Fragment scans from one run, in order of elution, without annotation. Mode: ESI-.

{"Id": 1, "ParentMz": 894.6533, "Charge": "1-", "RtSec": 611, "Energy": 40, "mz": [301.783, 127.982, 238.880, 518.969, 250.724], "rel": [999, 573, 563, 554, 519]}

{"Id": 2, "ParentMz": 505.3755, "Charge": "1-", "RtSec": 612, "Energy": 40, "mz": [59.013, 445.353, 301.781, 168.147, 88.979, 287.309, 386.394, 155.033, 213.081, 53.924], "rel": [999, 82, 68, 50, 50, 48, 43, 42, 41, 40]}

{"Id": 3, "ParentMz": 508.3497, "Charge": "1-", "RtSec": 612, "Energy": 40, "mz": [61.987, 301.803, 59.013, 65.026], "rel": [999, 295, 260, 182]}

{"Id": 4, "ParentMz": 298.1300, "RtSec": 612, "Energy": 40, "mz": [184.043, 60.974, 166.032, 172.905, 236.170, 96.891], "rel": [999, 300, 178, 105, 87, 82]}

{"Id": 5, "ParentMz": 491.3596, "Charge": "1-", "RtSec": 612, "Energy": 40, "mz": [161.113, 109.258, 301.811, 165.337, 56.136, 56.091], "rel": [999, 955, 912, 862, 804, 753]}

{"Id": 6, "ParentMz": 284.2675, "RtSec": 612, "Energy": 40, "mz": [284.268, 61.987, 61.363, 165.180, 134.729, 114.310, 59.212], "rel": [999, 64, 51, 48, 47, 45, 42]}

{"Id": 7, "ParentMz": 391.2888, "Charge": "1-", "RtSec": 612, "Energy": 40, "mz": [59.013, 331.267, 301.794], "rel": [999, 23, 14]}

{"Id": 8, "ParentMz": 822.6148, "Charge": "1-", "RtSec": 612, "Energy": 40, "mz": [61.987, 301.786, 355.947, 165.985, 67.887], "rel": [999, 72, 39, 38, 36]}

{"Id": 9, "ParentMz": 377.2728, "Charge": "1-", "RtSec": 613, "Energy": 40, "mz": [301.806, 124.001, 216.829, 217.142, 156.129, 104.858], "rel": [999, 850, 765, 758, 726, 630]}

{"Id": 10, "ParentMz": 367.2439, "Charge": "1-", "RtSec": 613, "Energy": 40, "mz": [256.249, 156.076, 86.529, 55.615], "rel": [999, 956, 885, 843]}

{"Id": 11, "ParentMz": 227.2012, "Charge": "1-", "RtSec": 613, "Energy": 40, "mz": [227.201, 185.044, 107.003, 114.057, 57.033, 67.072], "rel": [999, 97, 85, 83, 79, 76]}

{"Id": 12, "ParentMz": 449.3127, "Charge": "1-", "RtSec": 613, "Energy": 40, "mz": [301.798, 61.987, 102.925, 156.171, 93.039], "rel": [999, 613, 581, 491, 478]}

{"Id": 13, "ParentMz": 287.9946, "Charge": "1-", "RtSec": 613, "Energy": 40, "mz": [59.013, 130.057, 81.095, 217.888], "rel": [999, 57, 57, 52]}

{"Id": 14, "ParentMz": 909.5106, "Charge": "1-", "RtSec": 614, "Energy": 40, "mz": [301.784, 390.054, 301.820, 113.972, 300.764, 472.972], "rel": [999, 552, 546, 491, 490, 460]}

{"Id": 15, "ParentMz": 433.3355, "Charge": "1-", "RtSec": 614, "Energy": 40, "mz": [59.013, 301.785, 406.681, 293.102, 176.142, 260.948], "rel": [999, 274, 223, 207, 179, 177]}

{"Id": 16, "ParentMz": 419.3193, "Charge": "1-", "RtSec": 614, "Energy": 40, "mz": [59.013, 301.776, 245.728, 220.944], "rel": [999, 401, 327, 273]}

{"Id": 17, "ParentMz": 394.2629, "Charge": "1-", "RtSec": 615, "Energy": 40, "mz": [61.987, 301.784, 312.174, 59.012, 233.862, 301.818, 173.881, 145.106], "rel": [999, 424, 146, 135, 128, 123, 121, 117]}

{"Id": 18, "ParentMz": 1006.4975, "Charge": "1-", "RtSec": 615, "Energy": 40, "mz": [115.920, 301.784, 158.975, 353.021, 477.724, 141.997, 519.070, 77.983], "rel": [999, 343, 257, 207, 186, 185, 174, 162]}

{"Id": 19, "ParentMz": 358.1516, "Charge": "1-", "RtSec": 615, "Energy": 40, "mz": [59.013, 184.043, 301.809, 301.773, 298.131, 92.000, 101.037], "rel": [999, 640, 538, 521, 465, 268, 250]}

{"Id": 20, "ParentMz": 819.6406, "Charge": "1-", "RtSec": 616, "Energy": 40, "mz": [627.525, 301.790, 759.617, 751.067, 578.323, 320.276, 226.270, 400.856], "rel": [999, 470, 379, 250, 245, 238, 223, 215]}

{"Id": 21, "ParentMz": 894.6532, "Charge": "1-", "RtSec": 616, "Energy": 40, "mz": [424.086, 301.778, 450.173, 176.010], "rel": [999, 878, 819, 730]}

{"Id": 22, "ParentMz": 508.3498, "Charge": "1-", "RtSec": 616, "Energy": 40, "mz": [61.987, 301.805, 59.013, 140.863], "rel": [999, 313, 302, 256]}

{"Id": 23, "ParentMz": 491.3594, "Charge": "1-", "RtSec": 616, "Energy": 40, "mz": [417.524, 95.848, 126.115, 61.987, 274.436, 92.454], "rel": [999, 928, 786, 753, 692, 649]}

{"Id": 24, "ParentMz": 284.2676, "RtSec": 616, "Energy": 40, "mz": [284.267, 81.367, 230.689, 56.170, 65.815, 108.083, 60.385, 50.216, 55.311], "rel": [999, 47, 44, 44, 44, 43, 43, 43, 36]}

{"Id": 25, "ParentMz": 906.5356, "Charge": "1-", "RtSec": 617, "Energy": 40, "mz": [301.795, 139.942, 487.480, 160.986, 628.007, 439.681, 124.983, 135.046, 67.060, 345.321], "rel": [999, 910, 887, 853, 780, 750, 705, 691, 663, 655]}

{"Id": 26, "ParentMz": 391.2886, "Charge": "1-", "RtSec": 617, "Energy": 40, "mz": [59.013, 331.267], "rel": [999, 18]}

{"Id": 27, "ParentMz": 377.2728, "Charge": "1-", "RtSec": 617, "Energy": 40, "mz": [301.788, 231.212, 240.573, 279.500, 55.988, 180.599], "rel": [999, 476, 465, 429, 416, 399]}

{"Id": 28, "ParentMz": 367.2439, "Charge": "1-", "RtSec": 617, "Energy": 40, "mz": [301.811, 301.769, 291.950, 96.121], "rel": [999, 697, 334, 322]}

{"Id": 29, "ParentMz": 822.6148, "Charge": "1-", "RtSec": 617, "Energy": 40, "mz": [61.987, 301.795, 683.436], "rel": [999, 88, 63]}

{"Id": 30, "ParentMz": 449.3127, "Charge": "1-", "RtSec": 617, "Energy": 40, "mz": [301.800, 223.265, 185.136, 248.038], "rel": [999, 250, 243, 241]}

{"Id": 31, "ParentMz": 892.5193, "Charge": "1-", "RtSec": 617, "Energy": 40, "mz": [301.791, 275.191, 473.145, 441.510], "rel": [999, 732, 665, 624]}

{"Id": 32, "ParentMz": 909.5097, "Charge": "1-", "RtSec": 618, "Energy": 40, "mz": [523.222, 629.006, 90.934, 174.909, 72.043], "rel": [999, 776, 775, 702, 657]}

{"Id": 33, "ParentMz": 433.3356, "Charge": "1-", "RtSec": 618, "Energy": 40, "mz": [59.013, 301.805, 283.264, 53.913], "rel": [999, 211, 175, 140]}

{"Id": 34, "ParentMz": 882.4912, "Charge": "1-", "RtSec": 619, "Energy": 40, "mz": [61.987, 301.801, 447.157, 372.155, 170.059, 294.366, 345.424], "rel": [999, 775, 571, 562, 544, 519, 419]}

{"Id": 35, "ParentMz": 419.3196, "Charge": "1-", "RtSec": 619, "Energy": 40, "mz": [59.013, 301.791, 406.270, 348.797, 179.842, 91.123], "rel": [999, 513, 326, 307, 303, 279]}

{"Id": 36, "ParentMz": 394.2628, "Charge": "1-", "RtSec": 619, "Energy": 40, "mz": [61.987, 59.013, 301.803, 312.175, 272.987, 102.957, 215.062], "rel": [999, 199, 194, 167, 120, 119, 115]}

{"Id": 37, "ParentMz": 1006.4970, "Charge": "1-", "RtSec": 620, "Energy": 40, "mz": [115.919, 301.790, 472.999, 291.013], "rel": [999, 206, 126, 100]}

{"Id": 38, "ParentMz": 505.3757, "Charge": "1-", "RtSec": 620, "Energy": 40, "mz": [59.013, 301.780, 374.661, 350.384], "rel": [999, 59, 43, 37]}

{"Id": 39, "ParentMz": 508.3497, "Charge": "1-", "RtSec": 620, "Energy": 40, "mz": [301.787, 61.987, 247.289, 335.004, 342.752, 59.012], "rel": [999, 953, 243, 222, 175, 167]}

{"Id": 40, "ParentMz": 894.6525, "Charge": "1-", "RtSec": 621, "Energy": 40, "mz": [183.699, 125.575, 124.637, 76.468], "rel": [999, 980, 973, 971]}

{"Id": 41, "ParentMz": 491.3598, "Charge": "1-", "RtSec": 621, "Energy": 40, "mz": [301.777, 81.984, 73.927, 226.522, 65.375, 92.784, 58.608], "rel": [999, 948, 861, 830, 774, 752, 706]}

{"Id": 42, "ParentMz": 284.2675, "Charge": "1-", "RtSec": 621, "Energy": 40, "mz": [284.268, 61.987, 77.635, 157.352, 87.488, 187.198, 53.584, 53.151], "rel": [999, 63, 47, 46, 43, 42, 40, 39]}

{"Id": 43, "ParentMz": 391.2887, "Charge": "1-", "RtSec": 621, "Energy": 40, "mz": [59.013, 331.267, 301.790], "rel": [999, 20, 10]}

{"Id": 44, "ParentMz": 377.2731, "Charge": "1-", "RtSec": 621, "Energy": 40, "mz": [301.798, 144.045, 138.018, 53.916], "rel": [999, 446, 444, 429]}

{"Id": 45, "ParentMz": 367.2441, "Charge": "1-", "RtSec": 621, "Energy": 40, "mz": [301.789, 259.924, 132.134, 61.914], "rel": [999, 648, 591, 562]}

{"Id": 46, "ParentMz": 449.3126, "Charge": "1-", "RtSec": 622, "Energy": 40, "mz": [301.771, 301.812, 107.876, 120.156], "rel": [999, 822, 352, 346]}

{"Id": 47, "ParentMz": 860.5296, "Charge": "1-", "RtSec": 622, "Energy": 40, "mz": [535.547, 301.796, 860.530, 86.023, 235.850, 187.854, 218.913], "rel": [999, 397, 328, 280, 230, 224, 214]}

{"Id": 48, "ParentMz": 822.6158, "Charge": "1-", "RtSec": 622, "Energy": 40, "mz": [61.987, 301.805, 531.510, 416.085, 121.045, 95.044, 63.054], "rel": [999, 109, 65, 58, 57, 53, 50]}

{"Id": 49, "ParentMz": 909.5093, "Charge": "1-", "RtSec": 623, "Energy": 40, "mz": [301.786, 548.672, 714.111, 302.693, 295.172, 437.812, 179.802], "rel": [999, 656, 592, 487, 485, 484, 484]}

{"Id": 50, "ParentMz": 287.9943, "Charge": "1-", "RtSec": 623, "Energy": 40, "mz": [59.012, 205.853, 167.150, 203.972], "rel": [999, 68, 67, 62]}

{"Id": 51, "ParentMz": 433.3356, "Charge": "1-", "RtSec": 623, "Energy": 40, "mz": [59.013, 301.775, 372.412, 179.040], "rel": [999, 229, 173, 167]}

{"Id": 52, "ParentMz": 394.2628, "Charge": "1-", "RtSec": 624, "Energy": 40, "mz": [61.987, 301.778, 59.013, 301.813, 312.171, 147.892, 325.661, 326.186, 149.025], "rel": [999, 380, 343, 226, 205, 193, 189, 172, 166]}

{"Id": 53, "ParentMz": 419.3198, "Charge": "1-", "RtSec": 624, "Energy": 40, "mz": [59.013, 301.794, 278.845, 263.135, 167.930], "rel": [999, 355, 268, 262, 231]}

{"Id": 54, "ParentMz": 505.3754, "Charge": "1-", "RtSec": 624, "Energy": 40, "mz": [59.013, 301.804, 445.353, 372.200, 452.187, 54.908], "rel": [999, 165, 83, 48, 43, 36]}

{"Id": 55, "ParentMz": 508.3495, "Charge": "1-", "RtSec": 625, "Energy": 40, "mz": [301.792, 61.987, 357.079, 482.176, 256.120], "rel": [999, 791, 181, 176, 167]}

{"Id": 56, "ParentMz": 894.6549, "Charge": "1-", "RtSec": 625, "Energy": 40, "mz": [301.775, 301.807, 173.075, 288.105], "rel": [999, 951, 913, 780]}

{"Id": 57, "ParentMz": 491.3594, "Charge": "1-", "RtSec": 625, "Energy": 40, "mz": [301.801, 303.024, 380.398, 59.013], "rel": [999, 651, 496, 427]}

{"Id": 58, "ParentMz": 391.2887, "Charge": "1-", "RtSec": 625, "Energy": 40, "mz": [59.013, 331.265], "rel": [999, 15]}

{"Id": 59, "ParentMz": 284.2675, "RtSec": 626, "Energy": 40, "mz": [284.267, 154.744, 176.057, 213.560, 90.574, 85.627], "rel": [999, 50, 49, 48, 44, 42]}

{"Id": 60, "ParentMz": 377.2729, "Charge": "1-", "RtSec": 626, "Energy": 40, "mz": [301.804, 61.987, 55.995, 142.085], "rel": [999, 679, 599, 535]}

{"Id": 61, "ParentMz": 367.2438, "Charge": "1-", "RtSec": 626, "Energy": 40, "mz": [301.786, 281.300, 288.272, 72.106, 84.085, 57.895], "rel": [999, 766, 706, 657, 645, 599]}

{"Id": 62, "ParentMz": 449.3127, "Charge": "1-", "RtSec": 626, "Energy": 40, "mz": [395.433, 186.239, 86.441, 161.057, 146.787], "rel": [999, 953, 812, 759, 730]}

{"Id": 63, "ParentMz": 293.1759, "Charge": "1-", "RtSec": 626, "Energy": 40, "mz": [221.154, 236.105, 293.177, 220.146, 193.159, 96.959, 192.115, 136.089, 249.187, 79.956, 236.130, 205.124, 274.881, 71.013], "rel": [999, 811, 609, 458, 420, 383, 228, 216, 159, 94, 81, 80, 62, 56]}

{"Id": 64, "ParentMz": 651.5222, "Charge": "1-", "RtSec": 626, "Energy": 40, "mz": [59.013, 301.786, 158.912, 51.433, 171.662], "rel": [999, 489, 325, 299, 278]}

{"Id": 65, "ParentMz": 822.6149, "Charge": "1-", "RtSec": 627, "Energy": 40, "mz": [61.987, 273.334, 104.909, 100.139, 324.360, 136.824, 112.148, 110.068, 64.024], "rel": [999, 80, 73, 73, 72, 65, 63, 61, 58]}

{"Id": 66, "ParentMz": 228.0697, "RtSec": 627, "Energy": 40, "mz": [228.069, 156.011, 141.001, 92.049, 61.987], "rel": [999, 919, 272, 215, 98]}

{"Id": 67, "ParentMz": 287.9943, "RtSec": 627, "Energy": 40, "mz": [59.013, 200.202, 107.468, 278.676, 106.321, 75.952, 52.651], "rel": [999, 74, 64, 63, 61, 59, 53]}

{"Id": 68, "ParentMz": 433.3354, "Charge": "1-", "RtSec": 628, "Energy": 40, "mz": [59.013, 301.802, 122.852, 367.217, 184.200, 228.063], "rel": [999, 336, 224, 220, 190, 188]}

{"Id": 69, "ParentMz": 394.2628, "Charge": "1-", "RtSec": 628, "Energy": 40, "mz": [61.987, 301.803, 301.770, 59.012, 73.908, 215.118, 190.002, 168.793, 210.882], "rel": [999, 196, 135, 130, 129, 124, 122, 114, 105]}

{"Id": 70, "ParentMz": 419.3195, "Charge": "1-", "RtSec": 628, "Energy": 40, "mz": [59.013, 301.782, 293.686, 249.007, 286.990, 177.838], "rel": [999, 615, 456, 455, 432, 422]}

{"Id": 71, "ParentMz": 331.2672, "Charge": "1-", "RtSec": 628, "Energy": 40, "mz": [331.267, 313.255, 295.245, 301.799, 282.351, 167.032, 101.116], "rel": [999, 211, 150, 115, 66, 65, 65]}

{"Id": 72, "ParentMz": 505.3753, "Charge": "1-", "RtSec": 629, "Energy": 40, "mz": [59.013, 445.354, 143.992, 216.805, 53.071, 73.880, 54.017], "rel": [999, 66, 47, 41, 40, 37, 37]}

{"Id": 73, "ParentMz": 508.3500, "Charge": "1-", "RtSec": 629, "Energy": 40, "mz": [61.987, 301.791, 505.995, 127.111], "rel": [999, 398, 158, 157]}

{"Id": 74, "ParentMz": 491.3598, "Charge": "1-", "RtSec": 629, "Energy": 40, "mz": [301.791, 56.038, 107.118, 51.985, 60.886, 55.909], "rel": [999, 173, 169, 162, 151, 146]}

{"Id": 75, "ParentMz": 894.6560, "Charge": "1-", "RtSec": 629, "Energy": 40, "mz": [301.794, 783.472, 518.223, 302.908, 301.095, 253.882, 129.882], "rel": [999, 611, 555, 550, 523, 485, 460]}

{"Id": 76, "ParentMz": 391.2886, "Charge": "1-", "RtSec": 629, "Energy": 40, "mz": [59.012, 331.267], "rel": [999, 26]}

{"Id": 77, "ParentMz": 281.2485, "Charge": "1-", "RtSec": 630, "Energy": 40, "mz": [281.248, 281.175, 281.340], "rel": [999, 8, 6]}

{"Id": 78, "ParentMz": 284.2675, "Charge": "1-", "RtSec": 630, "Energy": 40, "mz": [284.267, 203.043, 157.885, 162.935, 114.927], "rel": [999, 59, 56, 55, 47]}

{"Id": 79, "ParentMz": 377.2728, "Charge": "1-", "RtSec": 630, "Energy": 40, "mz": [301.802, 301.770, 110.995, 77.098], "rel": [999, 663, 528, 490]}

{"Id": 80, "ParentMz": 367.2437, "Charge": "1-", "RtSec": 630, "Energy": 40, "mz": [301.800, 63.042, 178.225, 78.914], "rel": [999, 738, 697, 593]}

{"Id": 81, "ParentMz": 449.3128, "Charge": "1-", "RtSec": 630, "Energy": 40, "mz": [301.784, 61.987, 152.211, 279.579, 68.872, 164.609, 84.648, 50.291, 66.034, 138.574], "rel": [999, 887, 810, 789, 750, 712, 707, 698, 693, 693]}

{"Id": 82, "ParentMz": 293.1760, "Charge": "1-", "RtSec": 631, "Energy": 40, "mz": [221.154, 236.105, 220.146, 293.177, 193.159, 96.959, 136.089, 192.115, 249.187, 177.091, 71.013, 205.123, 106.012, 62.901], "rel": [999, 775, 523, 499, 449, 306, 193, 164, 135, 82, 80, 64, 46, 45]}

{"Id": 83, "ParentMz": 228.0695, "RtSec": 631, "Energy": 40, "mz": [228.070, 156.012, 141.001, 92.050, 108.021], "rel": [999, 939, 347, 242, 108]}

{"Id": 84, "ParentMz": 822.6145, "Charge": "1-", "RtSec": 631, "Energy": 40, "mz": [61.987, 301.783, 86.022, 211.975], "rel": [999, 88, 65, 65]}

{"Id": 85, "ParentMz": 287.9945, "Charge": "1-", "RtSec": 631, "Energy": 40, "mz": [59.013, 227.972, 203.973, 61.987, 56.937], "rel": [999, 111, 78, 60, 55]}

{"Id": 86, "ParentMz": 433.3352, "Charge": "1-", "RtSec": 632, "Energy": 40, "mz": [59.012, 61.987, 301.776, 297.963, 78.949, 301.807, 54.037], "rel": [999, 211, 185, 153, 146, 142, 134]}

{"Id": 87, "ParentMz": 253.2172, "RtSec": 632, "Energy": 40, "mz": [253.217, 190.233], "rel": [999, 12]}

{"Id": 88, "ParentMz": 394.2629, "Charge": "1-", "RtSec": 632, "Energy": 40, "mz": [61.987, 301.787, 59.013, 312.173, 113.899, 51.002, 385.700, 54.077, 112.052, 54.081], "rel": [999, 250, 182, 133, 115, 111, 103, 95, 92, 85]}

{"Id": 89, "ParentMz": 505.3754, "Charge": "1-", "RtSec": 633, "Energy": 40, "mz": [59.013, 301.797, 445.353, 231.226, 246.989, 53.982], "rel": [999, 72, 67, 57, 42, 37]}

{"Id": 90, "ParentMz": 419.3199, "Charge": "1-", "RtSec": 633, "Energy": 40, "mz": [59.013, 301.783, 221.331, 317.268, 116.699, 262.695, 69.209], "rel": [999, 402, 284, 272, 261, 261, 241]}

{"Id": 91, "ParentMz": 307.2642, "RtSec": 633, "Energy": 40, "mz": [307.265, 301.785, 96.959, 202.949, 126.138], "rel": [999, 211, 154, 123, 114]}

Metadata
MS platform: Thermo Q Exactive HF hybrid Orbitrap
Study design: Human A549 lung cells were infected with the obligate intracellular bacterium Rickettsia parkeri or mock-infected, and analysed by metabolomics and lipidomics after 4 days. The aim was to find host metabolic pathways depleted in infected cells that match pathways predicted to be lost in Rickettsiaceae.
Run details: run type: blank
Study: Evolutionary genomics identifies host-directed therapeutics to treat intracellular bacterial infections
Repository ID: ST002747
